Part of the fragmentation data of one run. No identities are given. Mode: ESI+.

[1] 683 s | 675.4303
strong (>30%): 675.421
medium (5-30%): 144.940 146.115 200.962 211.117 226.951 243.934 252.873 255.211 319.259 369.797 404.321 404.918 411.314 439.204 447.901 467.492 495.271 541.485 602.449 604.517 605.682 671.487 671.538 672.526 673.046 673.514 673.531

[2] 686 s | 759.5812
strong (>30%): 158.964 226.950 535.319 647.447 648.439 757.545
medium (5-30%): 181.063 195.099 228.956 298.916 301.178 340.349 352.800 362.931 405.171 413.268 423.194 490.227 508.942 527.024 536.354 540.793 541.807 551.757 557.767 563.351 566.904 592.797 624.854 626.835 631.328 639.566 689.472 691.452 691.500 692.456

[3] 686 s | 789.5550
strong (>30%): 226.953 234.093 251.082 279.084 379.239 430.910 505.280 617.396 677.412 729.526 731.526 786.590 787.597
medium (5-30%): 180.956 187.076 207.100 235.095 243.943 263.076 269.105 297.093 318.174 352.903 353.150 389.273 449.869 488.224 494.564 495.348 515.880 582.881 583.883 627.543 647.154 704.924 729.614

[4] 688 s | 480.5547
strong (>30%): 173.045 184.889 226.950 228.268 256.264 256.758 277.179 293.212 439.141 445.268 478.076 478.442 478.485

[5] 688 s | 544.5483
strong (>30%): 544.542
medium (5-30%): 118.971 158.959 164.104 175.103 179.988 184.884 190.976 221.135 226.252 226.952 242.930 243.938 259.025 268.968 284.911 306.896 312.833 320.866 343.051 360.289 378.272 405.841 473.835 497.056 503.493 504.579 510.840 531.417 540.868 541.350 542.828

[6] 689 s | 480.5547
strong (>30%): 480.549
weak (<5%): 106.949 142.000 158.999 216.219 218.920 226.258 226.946 242.286 243.945 254.286 256.297 314.084 352.799 360.168 363.314 370.665 370.948 372.168 373.702 381.281 382.308 407.495 424.372 436.271 442.299 443.325 462.490 464.522 477.434 478.287 478.490 478.777 478.833

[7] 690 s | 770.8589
strong (>30%): 158.962 226.951 362.927 430.914 566.886
medium (5-30%): 108.076 159.964 208.105 223.000 227.952 248.132 252.977 270.979 363.926 373.210 388.858 403.248 432.910 434.021 447.875 447.926 469.912 498.897 499.901 567.299 567.905 634.875 702.597 703.447 707.481 727.375 731.116 756.645 770.865
weak (<5%): 500.901 702.855

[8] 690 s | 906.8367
strong (>30%): 226.950
medium (5-30%): 158.962 174.945 216.102 226.991 228.954 294.937 309.133 310.279 321.132 346.169 362.923 430.909 432.877 433.271 457.334 464.397 494.578 495.578 497.295 498.894 506.440 566.887 568.926 578.264 587.509 608.780 634.876 638.315 674.382 705.296 770.821 771.844 838.836 903.567 904.739

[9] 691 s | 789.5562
strong (>30%): 789.546
medium (5-30%): 226.950 233.077 279.083 362.927 430.915 515.888 677.427 729.521 786.587 787.530 787.588
weak (<5%): 146.123 151.077 189.087 207.101 216.925 228.960 242.930 251.088 276.128 297.099 323.175 323.214 363.940 447.890 498.905 506.295 566.901 617.396 651.853 674.432 676.891 678.460 730.520 784.545

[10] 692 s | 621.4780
strong (>30%): 340.358 619.440 621.471
medium (5-30%): 198.052 207.099 211.056 223.096 226.955 230.040 249.146 255.113 263.132 276.946 282.331 305.155 308.893 316.934 321.211 338.206 352.798 362.917 420.878 447.904 478.375 488.861 522.565 573.622 585.370 591.870 604.668 618.423 618.469 618.524 618.954 619.492 619.536

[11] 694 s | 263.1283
strong (>30%): 261.131
medium (5-30%): 75.887 163.862 180.978 193.097 242.872 246.195 248.117 261.050
weak (<5%): 219.856 252.873 261.024

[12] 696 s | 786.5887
strong (>30%): 226.951 353.160 362.926 563.216 583.867 677.422 702.861 784.575 786.583
medium (5-30%): 122.095 123.089 159.972 187.079 207.105 209.080 211.070 217.002 235.130 243.184 243.933 261.069 279.081 299.306 379.920 430.914 431.915 498.455 513.019 515.893 566.885 580.856 647.880 651.855 727.587 783.776 784.701

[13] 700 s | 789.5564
strong (>30%): 789.552
medium (5-30%): 158.969 161.094 206.086 215.062 216.925 226.951 233.077 235.084 242.912 243.943 251.091 279.086 281.095 353.162 362.927 378.895 385.178 420.903 488.873 505.278 563.355 563.882 582.854 613.357 617.408 651.856 674.467 677.418 679.434 729.537 730.536 731.510 786.571 787.219 787.569

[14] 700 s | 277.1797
strong (>30%): 277.176
medium (5-30%): 125.963 149.891 193.081 236.053 238.047 254.065 256.057 261.275 275.130 275.153
weak (<5%): 235.129

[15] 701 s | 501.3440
strong (>30%): 226.951
medium (5-30%): 158.963 184.889 227.954 229.837 252.869 256.280 288.126 294.939 303.109 321.867 331.965 362.923 364.932 388.851 430.930 466.523 495.983 498.380 498.577 499.352
weak (<5%): 498.501

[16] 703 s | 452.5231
strong (>30%): 452.519
medium (5-30%): 184.884 216.923 226.257 228.278 259.019 352.819 356.672 450.331 450.371

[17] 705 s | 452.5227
strong (>30%): 452.519
medium (5-30%): 187.031 214.246 256.256 256.303 282.318 314.328 370.816 409.331 414.708 419.472 450.209 450.902

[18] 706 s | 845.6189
strong (>30%): 845.611
medium (5-30%): 143.084 161.836 167.068 175.033 207.106 217.089 226.953 228.955 235.118 252.871 265.971 279.087 297.096 322.297 352.816 362.929 374.936 386.317 498.924 509.520 561.344 618.417 642.927 644.518 673.461 675.473 703.857 708.394 733.488 785.596 800.501 842.649 842.694 842.830 844.107

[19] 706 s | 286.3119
strong (>30%): 286.316
medium (5-30%): 163.003 216.926 261.138 268.293 284.297 284.330

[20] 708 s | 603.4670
strong (>30%): 158.967 159.000 181.080 226.954 269.178 277.148 296.350 349.195 362.326 362.940 387.260 453.361 453.802 490.442 496.929 498.895 503.499 546.485 561.381 562.443 570.344 572.361 599.307 601.443
medium (5-30%): 430.908 503.415 601.541

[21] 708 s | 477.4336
strong (>30%): 477.431
medium (5-30%): 95.086 203.055 219.048 226.956 256.304 284.295 291.155 340.954 350.278 352.210 391.324 426.279 435.072 474.362 475.322 475.412 475.474 475.796

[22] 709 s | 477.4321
strong (>30%): 477.428
medium (5-30%): 226.948 242.280 257.261 375.256 375.291 421.375 474.807 475.102 475.331

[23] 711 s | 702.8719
strong (>30%): 226.953 362.927 430.917 479.263 591.390
medium (5-30%): 106.950 158.964 184.887 219.853 228.952 237.183 271.138 273.145 294.935 325.182 354.973 363.933 432.919 436.274 460.339 494.558 498.907 535.333 566.891 569.376 592.393 597.430 634.969 641.456 643.524 645.520 647.445 664.935 672.713 700.458 700.658

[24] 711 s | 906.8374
strong (>30%): 226.952 362.928 538.260
medium (5-30%): 158.966 226.993 227.951 336.928 341.219 363.929 430.921 487.384 498.893 499.912 503.247 539.268 540.258 565.246 566.897 583.867 624.302 625.268 626.269 634.829 634.877 636.889 702.864 770.854 781.832 835.705 838.841 843.831 875.223 903.565 903.720 904.569 904.720

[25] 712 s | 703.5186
strong (>30%): 430.914 703.511
medium (5-30%): 158.963 226.951 362.925 363.933 498.900 566.886
weak (<5%): 163.160 179.122 267.117 286.146 294.938 322.210 364.928 431.916 462.290 479.260 480.260 495.569 557.315 567.899 591.387 592.394 593.384 629.471 632.411 634.879 659.027 667.012 674.290 682.465 700.498 700.668 701.483 701.580

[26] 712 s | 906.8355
strong (>30%): 226.950 903.564 904.557
medium (5-30%): 158.963 184.878 227.952 291.120 294.943 362.927 428.137 430.916 461.285 494.575 498.905 503.239 520.793 521.260 521.348 534.247 537.075 537.263 538.256 565.242 566.249 566.889 567.242 581.269 608.267 627.281 634.869 660.515 771.846 799.597 804.817 835.769 838.834

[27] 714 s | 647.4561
strong (>30%): 647.447
medium (5-30%): 226.949 447.903 535.323 645.504
weak (<5%): 158.916 158.965 210.123 211.051 221.113 250.936 251.081 287.106 306.971 334.263 362.927 377.277 379.919 406.182 423.197 424.192 430.914 446.322 461.243 471.120 475.285 477.388 493.564 515.891 536.327 577.407 581.446 614.874 644.590 645.608 645.687

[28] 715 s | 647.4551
strong (>30%): 647.448
medium (5-30%): 535.323 645.508
weak (<5%): 123.045 169.171 174.951 221.126 226.949 227.952 243.935 349.220 362.926 363.179 375.254 379.919 391.292 413.901 423.197 424.204 430.915 438.490 446.889 447.907 447.976 492.558 515.884 519.455 536.326 536.563 543.324 585.482 590.436 609.487 610.397 645.401 645.635

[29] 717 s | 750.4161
strong (>30%): 226.951 709.380 710.378 711.378
medium (5-30%): 158.965 243.291 251.088 255.106 294.943 295.203 296.956 320.859 332.245 346.273 393.891 430.909 494.559 498.906 515.876 566.882 570.871 615.084 664.938 693.356 694.333 711.603 712.382 713.132 740.918 746.498 746.842 747.509 747.702 747.837 748.511 748.562

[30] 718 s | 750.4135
strong (>30%): 709.385 710.388 711.383
medium (5-30%): 205.086 226.953 251.092 693.352 712.389 713.390 746.854 747.506 747.851 748.516 750.408
weak (<5%): 124.084 128.147 158.964 163.074 175.964 200.088 213.095 224.097 252.090 322.863 403.200 446.898 472.153 491.392 493.291 513.564 523.210 556.424 583.867 653.851 687.504 689.506

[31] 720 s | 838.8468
strong (>30%): 226.952 430.915 566.891
medium (5-30%): 154.122 158.967 179.032 215.849 222.808 227.951 261.911 277.116 287.098 292.202 294.939 295.194 362.930 379.917 403.250 432.926 472.767 498.901 522.601 530.511 564.457 568.913 585.455 589.444 591.427 634.882 671.418 702.864 704.793 706.448 723.419 770.856 835.573

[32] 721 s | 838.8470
strong (>30%): 226.952 430.915 566.890 634.875 702.858
medium (5-30%): 149.015 158.966 228.959 251.086 265.971 279.080 294.937 328.880 350.259 362.926 430.976 443.159 490.301 494.570 498.902 500.906 567.896 568.892 689.520 692.455 703.514 703.862 703.957 704.880 730.515 770.862 772.877 783.662 835.578 836.545 836.903

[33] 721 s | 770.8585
strong (>30%): 158.965 226.952 362.923
medium (5-30%): 120.962 149.110 282.141 298.911 342.374 354.905 417.010 430.916 430.965 432.910 450.184 473.075 479.249 494.561 498.907 499.898 519.411 551.265 566.890 566.979 567.406 568.908 578.348 592.391 599.410 634.876 637.847 663.426 693.629 702.866 703.509 703.909 704.522

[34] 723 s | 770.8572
strong (>30%): 226.950 566.886
medium (5-30%): 132.990 147.116 158.963 227.961 360.955 362.929 363.933 364.939 378.335 401.224 405.266 417.009 430.913 434.885 447.927 473.070 473.104 474.072 498.901 499.912 502.785 568.890 568.928 587.386 599.575 621.945 634.878 702.873 703.505 704.507 705.528 710.572 768.513 769.341

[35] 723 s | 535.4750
strong (>30%): 535.470
medium (5-30%): 226.954 254.284 345.415 491.954 524.412 532.865 533.372 533.428 533.544 533.578
weak (<5%): 228.952 237.106 264.985 270.313 282.318 284.341 320.138 426.792 461.410 489.796 492.545 495.297 521.579 532.363 532.480 532.547 533.335 533.446

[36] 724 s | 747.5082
strong (>30%): 709.380 710.383
medium (5-30%): 711.378 747.500
weak (<5%): 226.948 233.081 251.091 744.538 745.544

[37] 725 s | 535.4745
strong (>30%): 535.468
medium (5-30%): 128.950 158.962 219.091 226.948 233.798 236.049 240.270 270.318 282.314 286.304 294.946 296.332 309.295 352.990 366.138 391.221 392.308 393.298 460.415 464.226 492.556 493.398 493.554 517.786 518.602 524.826 532.361 532.480 532.535 532.865 533.365 533.455 533.545 533.584

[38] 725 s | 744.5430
strong (>30%): 251.091 269.101 687.480 709.380 744.539
medium (5-30%): 161.092 187.080 205.086 226.950 233.079 252.090 291.072 291.150 308.148 351.101 362.921 381.235 387.228 424.201 463.234 505.210 515.336 540.878 559.231 575.351 576.346 579.912 612.903 627.454 633.420 635.391 677.078 684.517 685.518 688.495 742.520

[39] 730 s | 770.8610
strong (>30%): 226.951 417.007 430.912 566.891
medium (5-30%): 108.078 119.090 147.114 158.967 193.119 226.809 278.179 290.339 294.888 294.938 323.147 345.165 346.160 360.946 361.939 362.926 363.917 381.348 401.228 431.926 434.880 473.073 474.071 498.903 499.928 551.292 567.883 575.430 601.457 634.870 642.542 714.508

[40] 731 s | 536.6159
strong (>30%): 536.612
medium (5-30%): 161.102 221.110 226.950 254.283 262.851 268.296 270.318 282.304 284.299 284.327 285.305 311.304 318.795 326.339 330.838 334.821 357.149 368.385 453.767 492.551 494.528 533.361 533.448 533.543 533.585 533.824 534.330 534.578

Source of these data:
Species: Cyanobacteria
MS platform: maXis
Study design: A library of chromatographic fractions from cyanobacteria collections was profiled by LC-MS/MS for molecular networking and natural product discovery. Runs are plate-well fractions plus DMSO and solvent blanks; no treatment comparison is designed.
Preparation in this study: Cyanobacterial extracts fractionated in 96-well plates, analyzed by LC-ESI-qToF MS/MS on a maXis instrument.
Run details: method: LC-ESI-qToF MS/MS, maXis
Data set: Cyanobacteria
MassIVE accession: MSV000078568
